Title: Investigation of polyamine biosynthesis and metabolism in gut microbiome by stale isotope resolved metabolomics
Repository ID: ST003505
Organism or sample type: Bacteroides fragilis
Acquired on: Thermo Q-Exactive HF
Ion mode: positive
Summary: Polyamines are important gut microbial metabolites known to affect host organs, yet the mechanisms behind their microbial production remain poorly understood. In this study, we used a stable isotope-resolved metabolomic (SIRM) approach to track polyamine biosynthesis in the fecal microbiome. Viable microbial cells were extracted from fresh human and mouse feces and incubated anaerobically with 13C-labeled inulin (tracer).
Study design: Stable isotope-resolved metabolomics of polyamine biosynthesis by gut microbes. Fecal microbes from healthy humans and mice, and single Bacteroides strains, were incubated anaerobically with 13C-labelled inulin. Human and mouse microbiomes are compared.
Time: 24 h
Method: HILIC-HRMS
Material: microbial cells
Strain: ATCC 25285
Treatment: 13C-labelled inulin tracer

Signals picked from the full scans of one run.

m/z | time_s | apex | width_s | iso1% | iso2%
137.1071 | 32 | 2.9e6 | 2 | - | -
148.0866 | 32 | 2.9e6 | 2 | - | -
70.0656 | 32 | 2.8e6 | 2 | - | -
162.1023 | 32 | 2.3e6 | 2 | - | -
99.0555 | 32 | 2.3e6 | 2 | - | -
125.0709 | 32 | 2.2e6 | 2 | - | -
134.0711 | 32 | 2.1e6 | 3 | - | -
84.0811 | 32 | 2.1e6 | 2 | - | -
139.0865 | 32 | 2.1e6 | 2 | - | -
149.0820 | 32 | 2.0e6 | 2 | - | -
96.0810 | 32 | 1.8e6 | 2 | - | -
72.0813 | 32 | 1.7e6 | 4 | - | -
176.1179 | 32 | 1.5e6 | 2 | - | -
86.0604 | 32 | 1.4e6 | 2 | - | -
175.0976 | 32 | 1.4e6 | 2 | - | -
151.1227 | 32 | 1.3e6 | 2 | - | -
71.0608 | 32 | 1.3e6 | 2 | - | -
110.0965 | 32 | 1.1e6 | 2 | - | -
161.0819 | 32 | 1.1e6 | 2 | - | -
96.0558 | 32 | 1.0e6 | 3 | - | -
69.0452 | 32 | 1.0e6 | 3 | - | -
164.0817 | 32 | 9.4e5 | 2 | - | -
123.0665 | 32 | 8.1e5 | 2 | - | -
110.0600 | 32 | 7.9e5 | 3 | - | -
178.0973 | 32 | 7.7e5 | 2 | - | -
123.0553 | 32 | 7.7e5 | 3 | - | -
86.0967 | 32 | 7.2e5 | 3 | - | -
201.1131 | 32 | 6.3e5 | 2 | - | -
84.0447 | 32 | 5.8e5 | 3 | - | -
173.0819 | 32 | 5.5e5 | 4 | - | -
100.0507 | 32 | 4.5e5 | 3 | - | -
188.0928 | 32 | 3.4e5 | 3 | - | -
100.0871 | 32 | 3.1e6 | 2 | - | -
262.1659 | 32 | 3.0e6 | 2 | - | -
178.1085 | 32 | 3.0e6 | 2 | - | -
159.1126 | 32 | 2.9e6 | 2 | - | -
184.1079 | 32 | 2.9e6 | 2 | - | -
137.0820 | 32 | 2.9e6 | 2 | - | -
166.0973 | 32 | 2.8e6 | 2 | - | -
192.1492 | 32 | 2.8e6 | 2 | - | -
249.1706 | 32 | 2.8e6 | 2 | - | -
259.1662 | 32 | 2.7e6 | 2 | - | -
208.1442 | 32 | 2.6e6 | 2 | - | -
116.0819 | 32 | 2.5e6 | 2 | - | -
198.1235 | 32 | 2.5e6 | 2 | - | -
169.1333 | 32 | 2.4e6 | 2 | - | -
208.1191 | 32 | 2.4e6 | 2 | - | -
193.1082 | 32 | 2.4e6 | 2 | - | -
108.0558 | 32 | 2.4e6 | 2 | - | -
234.1348 | 32 | 2.4e6 | 2 | - | -
245.1507 | 32 | 2.4e6 | 2 | - | -
84.0560 | 32 | 2.3e6 | 2 | - | -
171.1490 | 32 | 2.3e6 | 2 | - | -
117.1023 | 32 | 2.3e6 | 2 | - | -
155.0926 | 32 | 2.3e6 | 2 | - | -
244.1553 | 32 | 2.3e6 | 2 | - | -
203.1287 | 32 | 2.3e6 | 2 | - | -
167.0926 | 32 | 2.3e6 | 2 | - | -
233.1757 | 32 | 2.2e6 | 2 | - | -
212.1391 | 32 | 2.2e6 | 2 | - | -
170.0922 | 32 | 2.1e6 | 2 | - | -
230.1397 | 32 | 2.0e6 | 2 | - | -
143.1542 | 32 | 2.0e6 | 2 | - | -
166.1085 | 32 | 2.0e6 | 2 | - | -
125.0822 | 32 | 2.0e6 | 2 | - | -
219.1351 | 32 | 1.9e6 | 2 | - | -
217.1446 | 32 | 1.9e6 | 2 | - | -
114.0663 | 32 | 1.9e6 | 2 | - | -
220.1190 | 32 | 1.8e6 | 2 | - | -
190.1084 | 32 | 1.8e6 | 2 | - | -
189.1132 | 32 | 1.8e6 | 2 | - | -
231.1350 | 32 | 1.7e6 | 2 | - | -
172.1079 | 32 | 1.6e6 | 2 | - | -
196.1191 | 32 | 1.6e6 | 2 | - | -
258.1710 | 32 | 1.6e6 | 2 | - | -
237.1344 | 32 | 1.6e6 | 2 | - | -
222.1599 | 32 | 1.6e6 | 2 | - | -
216.1241 | 32 | 1.6e6 | 2 | - | -
233.1396 | 32 | 1.6e6 | 2 | - | -
183.1490 | 32 | 1.6e6 | 2 | - | -
157.0970 | 32 | 1.5e6 | 2 | - | -
211.1188 | 32 | 1.5e6 | 2 | - | -
205.1195 | 32 | 1.5e6 | 3 | - | -
231.1601 | 32 | 1.5e6 | 2 | - | -
60.0451 | 32 | 1.5e6 | 4 | - | -
219.1238 | 32 | 1.4e6 | 2 | - | -
171.1126 | 32 | 1.4e6 | 2 | - | -
271.1661 | 32 | 1.4e6 | 2 | - | -
247.1550 | 32 | 1.4e6 | 2 | - | -
196.1078 | 32 | 1.4e6 | 2 | - | -
224.1393 | 32 | 1.4e6 | 2 | - | -
260.1502 | 32 | 1.3e6 | 2 | - | -
274.1658 | 32 | 1.3e6 | 3 | - | -
145.1334 | 32 | 1.3e6 | 2 | - | -
117.0659 | 32 | 1.3e6 | 2 | - | -
210.1235 | 32 | 1.2e6 | 2 | - | -
257.1507 | 32 | 1.2e6 | 3 | - | -
102.0916 | 32 | 1.2e6 | 2 | - | -
192.1130 | 32 | 1.2e6 | 2 | - | -
185.1283 | 32 | 1.1e6 | 2 | - | -
158.0923 | 32 | 1.1e6 | 2 | - | -
206.1285 | 32 | 1.1e6 | 2 | - | -
223.1188 | 32 | 1.1e6 | 2 | - | -
246.1346 | 32 | 1.1e6 | 2 | - | -
156.0766 | 32 | 1.1e6 | 2 | - | -
197.1031 | 32 | 1.1e6 | 2 | - | -
194.1035 | 32 | 1.0e6 | 3 | - | -
143.0814 | 32 | 9.7e5 | 2 | - | -
205.1082 | 32 | 9.3e5 | 2 | - | -
209.1031 | 32 | 9.2e5 | 2 | - | -
89.0713 | 32 | 8.9e5 | 2 | - | -
202.1084 | 32 | 8.9e5 | 2 | - | -
90.0917 | 32 | 8.1e5 | 2 | - | -
249.1345 | 32 | 8.1e5 | 3 | - | -
185.1031 | 32 | 8.0e5 | 3 | - | -
164.0929 | 32 | 7.9e5 | 2 | - | -
116.0708 | 32 | 7.9e5 | 4 | - | -
273.1453 | 32 | 7.6e5 | 3 | - | -
243.1349 | 32 | 7.4e5 | 2 | - | -
217.1194 | 32 | 7.3e5 | 3 | - | -
144.0766 | 32 | 7.2e5 | 2 | - | -
169.0970 | 32 | 7.2e5 | 2 | - | -
232.1189 | 32 | 7.2e5 | 2 | - | -
104.1072 | 32 | 7.1e5 | 2 | - | -
102.0664 | 32 | 7.0e5 | 3 | - | -
116.1071 | 32 | 6.5e5 | 6 | - | -
235.1187 | 32 | 6.1e5 | 3 | - | -
87.0556 | 32 | 6.1e5 | 3 | - | -
176.0928 | 32 | 6.0e5 | 2 | - | -
222.1242 | 32 | 5.9e5 | 2 | - | -
208.1078 | 32 | 5.8e5 | 2 | - | -
102.0552 | 32 | 5.4e5 | 3 | - | -
247.1299 | 32 | 5.3e5 | 3 | - | -
131.1179 | 33 | 2.1e6 | 3 | - | -
74.0607 | 33 | 1.7e6 | 4 | - | -
171.1603 | 33 | 4.6e5 | 2 | - | -
132.1019 | 34 | 1.4e6 | 5 | 5 | -
158.1651 | 34 | 3.1e5 | 4 | - | -
128.0706 | 34 | 2.8e5 | 11 | - | -
102.1281 | 35 | 3.2e6 | 3 | - | -
212.0949 | 35 | 1.4e6 | 4 | 10 | -
112.0872 | 35 | 1.2e6 | 9 | - | -
128.9536 | 36 | 2.9e6 | 6 | - | -
118.0864 | 36 | 2.8e6 | 4 | - | -
234.9175 | 36 | 3.7e5 | 7 | - | -
168.9459 | 37 | 7.0e5 | 7 | - | -
64.0164 | 37 | 3.2e5 | 7 | - | -
360.3231 | 38 | 3.8e5 | 4 | 23 | -
103.1314 | 40 | 8.5e5 | 4 | - | -
130.1590 | 41 | 2.7e6 | 4 | - | -
381.3835 | 42 | 9.0e5 | 56 | 25 | -
411.4304 | 42 | 6.9e5 | 24 | 28 | -
208.1905 | 42 | 3.0e5 | 21 | - | -
130.1590 | 43 | 2.8e6 | 4 | - | -
118.0864 | 43 | 2.2e6 | 7 | - | -
324.2166 | 43 | 7.1e5 | 54 | - | -
284.1965 | 43 | 7.0e5 | 32 | - | -
98.0716 | 43 | 4.5e5 | 3 | - | -
436.3416 | 44 | 3.7e5 | 56 | 31 | -
130.1590 | 47 | 2.6e6 | 2 | - | -
379.3679 | 47 | 2.7e5 | 53 | - | -
59.0611 | 48 | 1.0e6 | 20 | - | -
396.3943 | 49 | 3.9e5 | 55 | - | -
118.0865 | 51 | 2.0e6 | 3 | - | -
114.0915 | 51 | 1.3e6 | 5 | - | -
103.1319 | 51 | 6.9e5 | 3 | - | -
104.0709 | 51 | 7.7e5 | 14 | - | -
74.0970 | 53 | 1.6e6 | 4 | - | -
59.0611 | 53 | 1.0e6 | 3 | - | -
114.0915 | 55 | 1.3e6 | 4 | - | -
74.0970 | 55 | 1.3e6 | 12 | - | -
130.1590 | 55 | 2.7e6 | 8 | - | -
104.0709 | 55 | 7.9e5 | 2 | - | -
89.0795 | 57 | 4.9e5 | 32 | - | -
118.0864 | 57 | 2.5e6 | 11 | - | -
104.0709 | 57 | 9.0e5 | 2 | - | -
130.1590 | 58 | 2.8e6 | 6 | - | -
59.0611 | 60 | 1.0e6 | 4 | - | -
114.0915 | 60 | 1.5e6 | 6 | - | -
59.0611 | 62 | 9.3e5 | 3 | - | -
59.0611 | 64 | 1.0e6 | 2 | - | -
104.0709 | 64 | 9.6e5 | 7 | - | -
130.1590 | 64 | 2.6e6 | 3 | - | -
114.0915 | 64 | 1.4e6 | 4 | - | -
111.0919 | 65 | 6.9e5 | 7 | - | -
130.1590 | 66 | 2.7e6 | 1 | - | -
114.0915 | 66 | 1.6e6 | 2 | - | -
130.1590 | 69 | 2.7e6 | 2 | - | -
59.0611 | 69 | 1.1e6 | 3 | - | -
130.1590 | 71 | 2.9e6 | 1 | - | -
114.0915 | 71 | 1.6e6 | 5 | - | -
104.0709 | 71 | 1.1e6 | 6 | - | -
101.0799 | 71 | 5.9e5 | 2 | - | -
59.0611 | 72 | 1.0e6 | 1 | - | -
111.0919 | 72 | 6.0e5 | 14 | - | -
366.3728 | 72 | 5.7e5 | 49 | - | -
89.0714 | 72 | 3.6e5 | 61 | - | -
118.0864 | 73 | 2.6e6 | 15 | - | -
103.1314 | 73 | 1.0e6 | 12 | - | -
59.0611 | 73 | 9.8e5 | 1 | - | -
60.0451 | 73 | 4.1e5 | 41 | - | -
130.1590 | 74 | 3.0e6 | 4 | - | -
74.0970 | 75 | 8.6e5 | 5 | - | -
131.1624 | 76 | 3.4e5 | 79 | - | -
224.1279 | 76 | 3.1e5 | 66 | - | -
59.0611 | 76 | 1.1e6 | 5 | - | -
101.0797 | 76 | 6.1e5 | 2 | - | -
180.1593 | 78 | 9.0e5 | 64 | - | -
130.1591 | 78 | 3.1e6 | 9 | - | -
118.0864 | 78 | 2.5e6 | 8 | - | -
355.3678 | 78 | 2.0e6 | 56 | - | -
310.3100 | 78 | 8.5e5 | 49 | - | -
107.0705 | 78 | 5.3e5 | 39 | - | -
340.3478 | 81 | 8.9e5 | 51 | - | -
113.1076 | 82 | 6.9e5 | 4 | - | -
103.1314 | 83 | 9.7e5 | 2 | - | -
164.1361 | 83 | 5.1e5 | 64 | - | -
114.0916 | 84 | 1.7e6 | 6 | - | -
74.0970 | 84 | 7.9e5 | 1 | - | -
239.1387 | 84 | 5.8e5 | 53 | - | -
103.1318 | 84 | 7.6e5 | 1 | - | -
74.0970 | 85 | 7.8e5 | 2 | - | -
114.0915 | 85 | 1.6e6 | 2 | 8 | -
113.1075 | 85 | 7.2e5 | 19 | - | -
336.3257 | 85 | 1.2e6 | 53 | 27 | -
74.0970 | 87 | 7.6e5 | 5 | - | -
356.3714 | 87 | 5.1e5 | 49 | - | -
130.1591 | 87 | 3.0e6 | 5 | - | -
114.0915 | 88 | 1.5e6 | 3 | - | -
89.0602 | 88 | 2.6e5 | 60 | - | -
194.0845 | 88 | 6.2e5 | 66 | - | -
675.6752 | 88 | 3.8e5 | 51 | - | -
212.0949 | 89 | 2.2e6 | 55 | - | -
104.0709 | 89 | 1.3e6 | 21 | - | -
107.0706 | 89 | 5.6e5 | 22 | - | -
360.3230 | 89 | 3.2e5 | 32 | 31 | -
334.3099 | 90 | 3.1e5 | 49 | - | -
59.0611 | 90 | 1.0e6 | 2 | - | -
74.0970 | 90 | 7.3e5 | 10 | - | -
111.0919 | 90 | 5.3e5 | 17 | - | -
114.0915 | 91 | 1.6e6 | 3 | - | -
59.0611 | 92 | 9.6e5 | 8 | - | -
130.1591 | 93 | 3.0e6 | 33 | - | -
358.4620 | 97 | 2.6e5 | 7 | 60 | -
376.0345 | 97 | 4.2e5 | 10 | - | -
421.8995 | 97 | 2.7e5 | 9 | - | -
369.9330 | 97 | 2.5e5 | 9 | - | -
347.4269 | 98 | 1.4e6 | 10 | - | -
313.3967 | 98 | 9.8e5 | 12 | - | -
383.2208 | 98 | 7.6e5 | 12 | 76 | -
426.3209 | 98 | 6.5e5 | 17 | 55 | -
290.9919 | 98 | 5.2e5 | 17 | - | -
336.8867 | 98 | 4.8e5 | 6 | - | -
381.5539 | 98 | 4.2e5 | 16 | - | -
427.0697 | 98 | 4.0e5 | 10 | - | -
477.6136 | 98 | 3.9e5 | 10 | - | -
319.5996 | 98 | 3.9e5 | 12 | - | -
289.5230 | 98 | 3.9e5 | 6 | - | -
297.1836 | 98 | 3.4e5 | 14 | - | -
370.6346 | 98 | 2.9e5 | 7 | - | -
339.4708 | 98 | 2.9e5 | 12 | - | -
324.8214 | 98 | 2.8e5 | 3 | - | -
378.9422 | 98 | 2.4e5 | 3 | - | -
404.0623 | 99 | 7.5e5 | 9 | - | -
303.4492 | 99 | 5.3e5 | 9 | - | -
299.6946 | 99 | 4.4e5 | 11 | - | -
291.1927 | 99 | 3.7e5 | 19 | - | -
367.7288 | 99 | 6.5e5 | 7 | 42 | -
355.8915 | 99 | 3.8e5 | 6 | - | -
398.8411 | 99 | 3.4e5 | 10 | - | -
475.9468 | 99 | 3.2e5 | 13 | - | -
321.4521 | 99 | 3.1e5 | 15 | - | -
445.0384 | 99 | 2.6e5 | 3 | - | -
458.0151 | 99 | 2.5e5 | 7 | - | -
376.4358 | 99 | 2.5e5 | 12 | - | -
451.9428 | 99 | 2.5e5 | 12 | - | -
422.9264 | 99 | 2.4e5 | 7 | - | -
320.6998 | 100 | 3.2e6 | 15 | 29 | -
290.5905 | 100 | 1.4e6 | 10 | - | -
328.2021 | 100 | 1.3e6 | 15 | 38 | -
433.7811 | 100 | 1.3e6 | 15 | - | -
395.2422 | 100 | 1.0e6 | 12 | 65 | -
356.7099 | 100 | 9.8e5 | 14 | - | -
421.2314 | 100 | 8.7e5 | 10 | 64 | -
334.9801 | 100 | 7.1e5 | 10 | - | -
462.7906 | 100 | 6.9e5 | 15 | - | -
370.4339 | 100 | 6.6e5 | 14 | - | -
373.9927 | 100 | 6.5e5 | 14 | - | -
338.9702 | 100 | 6.0e5 | 13 | - | -
522.3256 | 100 | 5.9e5 | 15 | - | -
331.7060 | 100 | 5.4e5 | 10 | - | -
339.2210 | 100 | 5.3e5 | 10 | - | -
301.5155 | 100 | 5.1e5 | 12 | 41 | -
324.4198 | 100 | 5.0e5 | 19 | - | -
399.4985 | 100 | 4.8e5 | 14 | - | -
296.9344 | 100 | 4.3e5 | 13 | - | -
477.9479 | 100 | 3.2e5 | 10 | - | -
395.5608 | 100 | 3.2e5 | 11 | - | -
342.4060 | 100 | 3.2e5 | 13 | - | -
356.0588 | 100 | 3.1e5 | 7 | - | -
296.5926 | 100 | 2.7e5 | 4 | - | -
393.9247 | 100 | 2.5e5 | 4 | - | -
434.3188 | 100 | 2.4e5 | 4 | - | -
391.4942 | 100 | 3.1e6 | 15 | 55 | -
391.7450 | 100 | 2.7e6 | 14 | - | -
320.9506 | 100 | 2.7e6 | 10 | - | -
708.5107 | 100 | 2.0e6 | 10 | 48 | -
262.8389 | 100 | 1.4e6 | 15 | - | -
370.2331 | 100 | 1.3e6 | 10 | - | -
434.0317 | 100 | 1.3e6 | 17 | - | -
292.6934 | 100 | 1.2e6 | 15 | - | -
462.5395 | 100 | 1.2e6 | 12 | - | -
412.3052 | 100 | 1.1e6 | 11 | 57 | -
484.3151 | 100 | 1.0e6 | 8 | - | -
357.2310 | 100 | 9.0e5 | 10 | 81 | -
347.6275 | 100 | 8.1e5 | 9 | - | -
367.4779 | 100 | 8.1e5 | 10 | - | -
489.7544 | 100 | 7.9e5 | 11 | 54 | -
374.2436 | 100 | 6.8e5 | 13 | 41 | -
428.2681 | 100 | 6.3e5 | 10 | 51 | -
268.4263 | 100 | 5.6e5 | 8 | - | -
313.7981 | 100 | 5.6e5 | 6 | - | -
324.6205 | 100 | 5.6e5 | 13 | - | -
403.8618 | 100 | 5.4e5 | 7 | - | -
402.7516 | 100 | 5.1e5 | 14 | - | -
308.5283 | 100 | 4.7e5 | 7 | - | -
289.6903 | 100 | 4.5e5 | 8 | - | -
264.1857 | 100 | 4.4e5 | 16 | - | -
352.2307 | 100 | 4.2e5 | 16 | - | -
504.8264 | 100 | 3.8e5 | 13 | - | -
428.0064 | 100 | 3.4e5 | 10 | - | -
611.1840 | 100 | 3.3e5 | 15 | - | -
686.2007 | 100 | 3.3e5 | 13 | - | -
403.2687 | 100 | 3.0e5 | 5 | - | -
290.5234 | 100 | 3.0e5 | 8 | - | -
308.6955 | 100 | 3.0e5 | 5 | - | -
358.2318 | 100 | 2.8e5 | 17 | - | -
350.8196 | 100 | 2.8e5 | 6 | - | -
323.4722 | 100 | 2.8e5 | 6 | - | -
299.3958 | 100 | 2.6e5 | 12 | - | -
380.8852 | 101 | 1.5e6 | 15 | - | -
347.2265 | 101 | 1.4e6 | 10 | - | -
441.9387 | 101 | 7.4e5 | 9 | 55 | -
363.7388 | 101 | 7.1e5 | 15 | - | -
347.8810 | 101 | 7.0e5 | 12 | 34 | -
399.2456 | 101 | 6.9e5 | 9 | - | -
343.5435 | 101 | 6.3e5 | 15 | - | -
399.5914 | 101 | 5.2e5 | 10 | - | -
337.0538 | 101 | 4.5e5 | 9 | - | -
304.8731 | 101 | 3.3e5 | 8 | - | -
484.6495 | 101 | 3.1e5 | 11 | - | -
405.2459 | 101 | 2.9e5 | 7 | - | -
299.5966 | 101 | 2.8e5 | 8 | - | -
412.8678 | 101 | 2.7e5 | 5 | - | -
304.1861 | 101 | 2.7e5 | 5 | - | -
263.9349 | 102 | 9.7e5 | 18 | - | -
376.2352 | 102 | 4.9e5 | 11 | - | -
378.5778 | 102 | 4.7e5 | 17 | 106 | -
299.9454 | 102 | 3.9e5 | 17 | - | -
759.2217 | 102 | 2.9e5 | 12 | 61 | -
303.7002 | 102 | 2.9e5 | 4 | - | -
328.5339 | 102 | 2.5e5 | 12 | - | -
328.4532 | 102 | 1.2e6 | 8 | - | -
475.2779 | 102 | 8.9e5 | 15 | - | -
268.1756 | 102 | 7.1e5 | 15 | - | -
441.2808 | 102 | 4.1e5 | 15 | 74 | -
290.1888 | 102 | 4.0e5 | 15 | - | -
319.3990 | 102 | 3.8e5 | 14 | - | -
515.9586 | 102 | 3.6e5 | 8 | - | -
381.2563 | 102 | 3.3e5 | 13 | - | -
292.4427 | 103 | 3.0e6 | 14 | - | -
342.8747 | 103 | 2.8e6 | 16 | 62 | -
648.4614 | 103 | 2.4e6 | 14 | 23 | -
263.6840 | 103 | 1.7e6 | 14 | - | -
429.7371 | 103 | 1.4e6 | 14 | - | -
309.5360 | 103 | 1.4e6 | 17 | - | -
521.6566 | 103 | 1.3e6 | 15 | 24 | -
499.8064 | 103 | 1.3e6 | 13 | 35 | -
290.7912 | 103 | 1.2e6 | 15 | - | -
370.0325 | 103 | 1.0e6 | 13 | - | -
374.5780 | 103 | 1.0e6 | 13 | 63 | -
568.4566 | 103 | 9.9e5 | 18 | - | -
398.9970 | 103 | 9.2e5 | 14 | - | -
313.5975 | 103 | 8.6e5 | 13 | - | -
434.2825 | 103 | 8.6e5 | 10 | 51 | -
440.4093 | 103 | 7.9e5 | 13 | - | -
263.1735 | 103 | 7.0e5 | 15 | - | -
610.1836 | 103 | 6.8e5 | 15 | - | -
558.5360 | 103 | 6.7e5 | 13 | - | -
395.9093 | 103 | 6.4e5 | 12 | - | -
405.2732 | 103 | 6.3e5 | 9 | - | -
532.4388 | 103 | 5.6e5 | 11 | - | -
664.4567 | 103 | 5.5e5 | 14 | - | -
257.5189 | 103 | 5.5e5 | 22 | - | -
370.7399 | 103 | 5.1e5 | 12 | - | -
309.6831 | 103 | 5.1e5 | 14 | - | -
362.2973 | 103 | 5.0e5 | 13 | - | -
457.2944 | 103 | 5.0e5 | 19 | - | -
357.5503 | 103 | 4.9e5 | 10 | - | -
351.9797 | 103 | 4.4e5 | 13 | 38 | -
